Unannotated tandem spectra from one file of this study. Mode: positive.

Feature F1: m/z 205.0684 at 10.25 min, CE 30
faint (≤ 8 %) at m/z 55.9340, 169.0360, 171.0518, 183.0945, 201.2437.
moderate (8–33 %) at m/z 113.9640, 131.9745, 193.1262.
intense (> 33 %) at m/z 205.0683.

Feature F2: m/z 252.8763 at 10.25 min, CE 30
faint (≤ 8 %) at m/z 50.5027, 65.6910, 76.1962, 80.7210, 85.1413, 107.7559, 109.4207, 145.1501, 170.4650.
intense (> 33 %) at m/z 184.8890.

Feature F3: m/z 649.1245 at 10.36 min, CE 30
moderate (8–33 %) at m/z 149.0490, 168.2083, 212.9193, 285.2130, 298.1404, 306.9024, 360.1499, 439.4697, 499.9452.
intense (> 33 %) at m/z 649.1242.

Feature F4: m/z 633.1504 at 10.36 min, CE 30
faint (≤ 8 %) at m/z 70.3488, 101.9140, 158.2843, 303.5032.
intense (> 33 %) at m/z 633.1500.

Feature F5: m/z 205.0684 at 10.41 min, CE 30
faint (≤ 8 %) at m/z 66.0514, 74.9091, 87.9133, 187.1242.
moderate (8–33 %) at m/z 68.9609, 113.9637, 131.9743.
intense (> 33 %) at m/z 205.0684.

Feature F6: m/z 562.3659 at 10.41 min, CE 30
intense (> 33 %) at m/z 56.8901, 66.8948, 70.9340, 76.8926, 95.9967, 112.9062, 116.1115, 125.1422, 140.1572, 144.8951, 149.1128, 405.1830, 405.3157, 461.2451, 464.3221, 517.3082.

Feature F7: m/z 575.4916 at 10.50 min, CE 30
faint (≤ 8 %) at m/z 58.0110, 63.9426, 195.2104, 220.9143, 234.9334, 251.8702, 454.9760, 486.7879, 533.4961.
intense (> 33 %) at m/z 575.4915.

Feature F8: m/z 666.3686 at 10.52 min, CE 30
faint (≤ 8 %) at m/z 140.9650, 147.1168, 164.9060, 175.0139, 197.8436, 202.8464, 261.2767, 271.2050, 433.1534, 453.1195, 509.1829, 654.1558.
moderate (8–33 %) at m/z 57.0706, 223.0516, 666.3685.
intense (> 33 %) at m/z 621.3103.

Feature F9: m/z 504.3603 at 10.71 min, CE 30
moderate (8–33 %) at m/z 51.0133, 57.0705, 103.8667, 114.9555, 120.9757, 123.0221, 232.8321, 390.7207, 440.9632.
intense (> 33 %) at m/z 235.0520, 291.1142, 347.1760, 403.2404, 459.3027, 504.3595.

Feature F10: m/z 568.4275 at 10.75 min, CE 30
moderate (8–33 %) at m/z 52.0623, 55.0173, 135.8817, 148.9155, 185.1324.
intense (> 33 %) at m/z 119.0856, 131.0852, 133.1012, 145.1010, 157.1017, 249.8130, 338.2600, 476.3634, 568.4268.

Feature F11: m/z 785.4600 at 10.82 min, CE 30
faint (≤ 8 %) at m/z 61.0748, 106.0730, 361.9249, 439.8290.
intense (> 33 %) at m/z 785.4609.

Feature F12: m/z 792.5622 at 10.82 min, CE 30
moderate (8–33 %) at m/z 56.9941, 92.8968, 293.9780, 365.8706.
intense (> 33 %) at m/z 83.9131, 182.0440, 270.9253, 792.5602.

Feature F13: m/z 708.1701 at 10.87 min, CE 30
faint (≤ 8 %) at m/z 70.0181, 73.9376, 145.9531, 150.9942, 207.1909, 257.9544, 445.2337, 460.9945, 593.4227.
moderate (8–33 %) at m/z 327.0778, 383.1409, 439.2023, 495.2659, 551.3283, 607.3925.
intense (> 33 %) at m/z 663.4536, 708.1692.

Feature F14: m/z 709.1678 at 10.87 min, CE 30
faint (≤ 8 %) at m/z 57.0707, 74.0435, 78.0054, 92.0782, 108.9931, 113.8560, 214.8575, 215.9637, 280.0991, 394.2192, 440.2057, 552.3353, 627.8888.
moderate (8–33 %) at m/z 327.0770, 383.1415, 439.2031, 496.2695, 551.3294, 607.3909, 664.4529.
intense (> 33 %) at m/z 495.2668, 663.4545, 709.1691.

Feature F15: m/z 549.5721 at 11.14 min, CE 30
moderate (8–33 %) at m/z 81.0700, 255.1768, 385.8904.
intense (> 33 %) at m/z 266.2827, 504.5121.

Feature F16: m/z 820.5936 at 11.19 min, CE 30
intense (> 33 %) at m/z 87.0470, 88.9779, 98.8545, 144.1557, 272.1544, 335.2577, 366.0053, 475.0339, 744.3820, 769.2805, 820.5889.

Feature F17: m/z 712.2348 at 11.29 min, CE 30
intense (> 33 %) at m/z 59.9971, 173.1033, 181.0634, 181.8680, 188.1803, 192.9120, 218.9751, 303.2452, 305.1451, 438.7041, 533.0668, 555.1826, 561.8351, 591.9317.

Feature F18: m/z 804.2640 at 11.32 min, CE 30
intense (> 33 %) at m/z 57.0640, 110.0241, 156.0673, 277.7239, 430.1607, 462.9436, 496.0369, 666.7167.

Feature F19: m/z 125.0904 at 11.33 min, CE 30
faint (≤ 8 %) at m/z 84.0642, 104.0245.
moderate (8–33 %) at m/z 83.0609.
intense (> 33 %) at m/z 125.0904.

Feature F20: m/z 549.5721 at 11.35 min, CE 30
intense (> 33 %) at m/z 147.8424, 148.0685, 319.8721, 421.4493, 504.5134, 517.4316.

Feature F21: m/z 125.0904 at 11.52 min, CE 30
moderate (8–33 %) at m/z 56.0408, 93.0749, 93.8924.
intense (> 33 %) at m/z 125.0904.

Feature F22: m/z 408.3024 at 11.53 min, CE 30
faint (≤ 8 %) at m/z 59.0534, 89.0602, 89.0821, 94.0780, 100.9813, 191.7688, 281.1540, 365.2811.
moderate (8–33 %) at m/z 195.1225, 351.2308, 393.2776.
intense (> 33 %) at m/z 337.2157, 408.3022.

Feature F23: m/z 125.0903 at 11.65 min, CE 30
faint (≤ 8 %) at m/z 67.0355, 73.9673, 84.0450.
moderate (8–33 %) at m/z 83.0611.
intense (> 33 %) at m/z 125.0903.

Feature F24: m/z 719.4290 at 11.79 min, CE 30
faint (≤ 8 %) at m/z 107.8808, 113.0396, 122.0928, 141.1854, 254.2585, 385.9597, 439.0206, 439.9467, 476.7319, 497.2617.
intense (> 33 %) at m/z 719.4286.

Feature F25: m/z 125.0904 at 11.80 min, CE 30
faint (≤ 8 %) at m/z 56.9972, 64.9404, 83.0610, 84.0643.
intense (> 33 %) at m/z 125.0905.

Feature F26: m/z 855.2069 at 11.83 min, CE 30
faint (≤ 8 %) at m/z 72.0600, 74.0608, 74.0966, 81.1142, 89.9743, 94.9175, 95.8913, 119.1315, 203.7648, 255.3174, 271.9757, 302.0678, 350.1644, 358.3560.
moderate (8–33 %) at m/z 81.0373, 185.1134, 426.8642.
intense (> 33 %) at m/z 855.2064.

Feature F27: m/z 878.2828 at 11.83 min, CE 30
intense (> 33 %) at m/z 85.0503, 96.8819, 103.0543, 188.9917, 247.1346, 268.0605, 275.8372, 330.2484, 355.9220, 369.9710, 390.3555, 428.3224, 462.0759, 465.9859.

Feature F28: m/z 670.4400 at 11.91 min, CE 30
moderate (8–33 %) at m/z 110.1034, 117.1078, 161.1008, 264.8680, 270.2939, 345.0682, 357.3598, 375.0789, 441.8831, 453.2160, 534.2261, 542.7958, 545.7523, 546.3088, 632.2269, 659.8995.
intense (> 33 %) at m/z 401.1321, 457.1926, 513.2563, 569.3175, 625.3829, 670.4371.

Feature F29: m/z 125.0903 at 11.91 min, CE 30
moderate (8–33 %) at m/z 83.0611.
intense (> 33 %) at m/z 125.0906.

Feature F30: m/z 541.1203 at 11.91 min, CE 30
faint (≤ 8 %) at m/z 50.9337, 52.9948, 55.0201, 64.9088, 66.0269, 68.9570, 73.0370, 77.0684, 173.8072.
intense (> 33 %) at m/z 541.1208.

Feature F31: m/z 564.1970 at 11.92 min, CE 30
intense (> 33 %) at m/z 71.0445, 172.0526, 257.7399, 320.2332, 405.4723, 406.7047, 462.9560.

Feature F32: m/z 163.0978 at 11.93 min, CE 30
intense (> 33 %) at m/z 56.0746, 78.0863, 86.0706.
